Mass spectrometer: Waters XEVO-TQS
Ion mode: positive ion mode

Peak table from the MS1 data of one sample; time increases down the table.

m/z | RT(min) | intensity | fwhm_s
540.686 | 8.33 | 4.6e6 | 28
535.117 | 8.39 | 5.3e6 | 31
507.848 | 8.44 | 4.9e6 | 16
357.993 | 8.49 | 5.2e6 | 22
474.434 | 8.49 | 5.1e6 | 19
755.243 | 8.55 | 5.3e6 | 28
362.666 | 8.65 | 4.9e6 | 19
496.390 | 8.70 | 5.3e6 | 38
754.922 | 8.70 | 5.2e6 | 62
487.173 | 8.70 | 4.9e6 | 16
496.070 | 8.76 | 5.3e6 | 19
754.987 | 8.76 | 5.2e6 | 28
358.185 | 8.76 | 5.1e6 | 38
606.552 | 8.76 | 5.1e6 | 32
842.291 | 8.76 | 4.8e6 | 19
584.021 | 8.81 | 5.1e6 | 28
561.937 | 8.91 | 4.9e6 | 16
606.104 | 8.91 | 4.3e6 | 25
652.062 | 9.02 | 5.2e6 | 38
519.818 | 9.02 | 4.6e6 | 22
652.382 | 9.07 | 4.9e6 | 57
